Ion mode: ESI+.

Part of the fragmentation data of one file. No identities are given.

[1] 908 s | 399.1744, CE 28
++++ (above 70% of base peak): [279.170]
+++ (30-70%): [134.027	297.180]
++ (10-30%): [73.028	88.021	100.075	236.164	254.174	381.238]
+ (below 10%): [89.060	133.086	137.096	235.180	253.190	315.191	369.238]

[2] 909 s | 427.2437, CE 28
++++ (above 70% of base peak): [325.175]
+++ (30-70%): [279.170	307.164]
++ (10-30%): [149.096	160.042	197.128	215.139	217.064	250.107	297.180	343.186	409.233	427.243]
+ (below 10%): [100.076	131.085	220.042	235.180	236.164	253.154	254.174	261.159	263.175	289.154	335.105	363.227	379.222	397.233]

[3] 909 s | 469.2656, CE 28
++++ (above 70% of base peak): [284.110]
+++ (30-70%): [227.138	367.114]
++ (10-30%): [215.138	441.150	469.264]
+ (below 10%): [142.174	182.078	197.128	209.128	238.104	255.133	306.098	349.085	349.104	351.099	367.094	368.102	433.243	441.130]

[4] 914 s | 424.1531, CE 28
++++ (above 70% of base peak): [295.110]
+++ (30-70%): [424.153]
++ (10-30%): [134.096	192.084	192.101	197.128	210.148	215.138	246.112	365.243]
+ (below 10%): [145.060	146.096	200.106	279.170]

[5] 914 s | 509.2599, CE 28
++++ (above 70% of base peak): [267.133]
+++ (30-70%): [509.259]
++ (10-30%): [241.154	249.123]
+ (below 10%): [197.128	369.110]

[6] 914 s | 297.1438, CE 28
++++ (above 70% of base peak): [279.169]
+++ (30-70%): [279.133	281.050]
++ (10-30%): [74.096	95.085	100.075	109.101	235.180	236.164	254.174	279.231]
+ (below 10%): [67.054	81.070	91.054	93.070	119.085	137.096	253.154	253.190	261.123	261.159	265.019	266.999	297.144]

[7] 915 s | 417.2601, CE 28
++++ (above 70% of base peak): [279.170]
+++ (30-70%): [297.180	399.248]
++ (10-30%): [100.075	236.164	254.174	315.191	369.238	381.238]
+ (below 10%): [137.096	235.180	253.190	261.159	399.213	417.259]

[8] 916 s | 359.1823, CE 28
++++ (above 70% of base peak): [159.116]
+++ (30-70%): [74.096	197.128	359.181]
++ (10-30%): [73.047	118.086	218.153	239.138	245.105	265.111	304.284	332.279	341.017]

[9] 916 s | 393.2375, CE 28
++++ (above 70% of base peak): [279.170	325.175	393.237]
+++ (30-70%): [89.060	133.086	297.180	307.164]
++ (10-30%): [73.028	100.076	129.102	133.101	177.112	197.128	227.138	236.164	254.174	263.175	347.232	357.216	362.221	375.227]
+ (below 10%): [215.139	225.123	261.159	289.154	362.723	370.735	375.179]

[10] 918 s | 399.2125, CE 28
++++ (above 70% of base peak): [279.169	399.212]
+++ (30-70%): [297.180	307.164]
++ (10-30%): [100.075	109.101	236.164	253.154	254.174	325.175	381.201]
+ (below 10%): [137.096	197.128	235.143	235.180	261.159	263.175	281.149	289.154	355.222	381.226]

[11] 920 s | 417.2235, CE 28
++++ (above 70% of base peak): [279.170	399.212]
+++ (30-70%): [100.076	297.181]
++ (10-30%): [137.096	235.181	236.165	254.175]
+ (below 10%): [109.101	126.091	253.155	253.191	261.160	417.223]

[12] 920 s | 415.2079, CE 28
++++ (above 70% of base peak): [295.164	397.196]
+++ (30-70%): [253.154	277.154	415.207]
++ (10-30%): [100.075	178.086	234.148	249.159	353.206]
+ (below 10%): [109.101	135.080	195.112	206.153	233.164	235.143	252.159	259.143	267.169	279.169	313.175]

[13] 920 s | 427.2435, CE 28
++++ (above 70% of base peak): [279.170	325.175]
+++ (30-70%): [307.164]
++ (10-30%): [100.075	160.042	217.064	236.164	250.107	254.174	263.175	289.154	297.180	343.185	409.233]
+ (below 10%): [73.028	109.101	137.096	197.128	220.042	235.180	253.154	261.159	335.105	391.222	397.233	427.243]

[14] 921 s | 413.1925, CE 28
++++ (above 70% of base peak): [100.075	413.191]
+++ (30-70%): [103.039	244.117	293.149	367.186	395.181]
++ (10-30%): [117.091	126.091	197.128	215.138	227.138	241.173	249.159	265.154	269.149	275.138	303.158	321.169	349.164	369.201]
+ (below 10%): [98.096	122.096	142.174	143.070	157.049	247.143	395.168]

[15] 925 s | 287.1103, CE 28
++++ (above 70% of base peak): [287.109]
++ (10-30%): [268.978	270.957]
+ (below 10%): [67.054	69.070	74.096	81.070	91.054	93.070	95.085	107.085	109.101	111.117	116.951	121.101	131.085	142.174	149.096	197.128	226.216	241.104	245.894	263.904	270.206	272.936]

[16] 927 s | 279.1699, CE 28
++++ (above 70% of base peak): [279.169]
++ (10-30%): [100.075	236.164]
+ (below 10%): [67.054	79.054	81.070	82.065	91.054	93.070	95.085	98.096	109.101	119.085	126.091	137.096	149.023	197.128	208.169	235.144	235.180	261.159]

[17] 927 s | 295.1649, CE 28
++++ (above 70% of base peak): [81.033]
+ (below 10%): [227.139	295.164]

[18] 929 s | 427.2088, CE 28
++++ (above 70% of base peak): [279.170	427.207]
+++ (30-70%): [100.076	307.165]
++ (10-30%): [109.101	137.096	235.181	236.165	254.175	263.176	289.155	297.181	325.176	381.202]
+ (below 10%): [126.091	197.128	235.144	251.139	251.175	253.155	261.160	281.149	399.213]

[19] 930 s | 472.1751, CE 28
++++ (above 70% of base peak): [427.207]
+++ (30-70%): [279.169	397.105]
++ (10-30%): [134.027	297.180	307.164	325.175	379.094	428.210]
+ (below 10%): [88.021	142.175	236.164	280.173	281.149	325.121	335.104	398.108	414.108	452.123	472.174]

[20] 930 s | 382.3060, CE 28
++++ (above 70% of base peak): [364.230]
+++ (30-70%): [74.096	197.128	198.131	205.194	215.138	216.142	264.231	323.268]
++ (10-30%): [60.044	95.085	109.101	121.101	131.085	132.089	149.096	149.132	227.138	228.142	253.154	254.157	280.173	346.220	382.305]
+ (below 10%): [81.070	93.070	150.099	308.168]

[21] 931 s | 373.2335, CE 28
++++ (above 70% of base peak): [279.170	355.222]
+++ (30-70%): [357.065]
++ (10-30%): [73.047	74.096	100.075	236.164	254.174	287.005	297.180]
+ (below 10%): [75.043	95.085	109.101	137.096	163.148	219.210	227.138	235.180	253.154	253.190	270.974	278.247	281.149	285.009	337.284	355.069	373.233]

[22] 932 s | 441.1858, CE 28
++++ (above 70% of base peak): [227.138]
+++ (30-70%): [441.186]
++ (10-30%): [113.071	215.138]
+ (below 10%): [179.048	181.096	197.128	293.149	321.144	395.181	397.196]

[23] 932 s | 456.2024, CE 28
++++ (above 70% of base peak): [427.207	439.191]
+++ (30-70%): [279.170	365.155]
++ (10-30%): [297.180	307.164	325.175	428.210	440.194	456.202]
+ (below 10%): [321.165	347.144	366.157	381.201	383.165	399.212]

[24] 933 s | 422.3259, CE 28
++++ (above 70% of base peak): [74.096	349.175]
+++ (30-70%): [331.164	404.315	405.942	407.921]
++ (10-30%): [96.080	129.102	142.086	142.175	197.128	215.138	240.170	306.185	351.242	406.921	406.940	408.918	422.325]

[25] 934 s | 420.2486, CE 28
++++ (above 70% of base peak): [197.128	215.139]
+++ (30-70%): [147.080	420.249]
++ (10-30%): [119.085	179.117	361.211	404.942	406.922]
+ (below 10%): [91.054	109.064	312.216	379.094]

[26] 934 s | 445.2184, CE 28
++++ (above 70% of base peak): [279.170	427.207]
+++ (30-70%): [307.165	325.176]
++ (10-30%): [100.076	236.164	297.181	381.202]
+ (below 10%): [109.101	137.096	235.180	253.155	254.175	261.160	263.175	289.155	399.212]

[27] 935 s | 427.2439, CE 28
++++ (above 70% of base peak): [279.171]
+++ (30-70%): [100.076	307.166]
++ (10-30%): [109.101	137.096	235.181	236.165	254.176	261.160	263.176	289.155	297.181	325.176]
+ (below 10%): [67.054	95.086	103.039	126.092	153.103	181.098	197.129	233.129	235.145	251.140	251.176	253.155	253.192	281.150	381.203]

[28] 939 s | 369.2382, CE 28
++++ (above 70% of base peak): [279.170]
+++ (30-70%): [297.180	369.237]
++ (10-30%): [74.096	100.075	109.101	137.096	149.044	197.128	227.138	236.164	241.154	254.174	259.169	277.179	305.174	323.184	351.179]
+ (below 10%): [67.054	95.085	99.080	109.064	121.101	215.138	223.143	235.180	249.159	287.164]

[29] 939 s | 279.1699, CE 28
++++ (above 70% of base peak): [279.170]
+++ (30-70%): [100.075]
++ (10-30%): [236.164]
+ (below 10%): [56.049	67.054	79.054	81.070	82.065	91.054	93.070	95.085	98.096	109.101	119.085	126.091	137.096	149.023	197.128	235.144	235.180	261.159]

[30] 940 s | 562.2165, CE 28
++++ (above 70% of base peak): [191.048	562.216]
+++ (30-70%): [113.071	227.138	255.133	320.090	415.164]
++ (10-30%): [88.021	162.021	179.048	217.064	302.080]
+ (below 10%): [76.021	114.055	141.066	174.021	209.128	225.123	243.133	245.058	308.090	369.158	433.174	487.185	543.905]
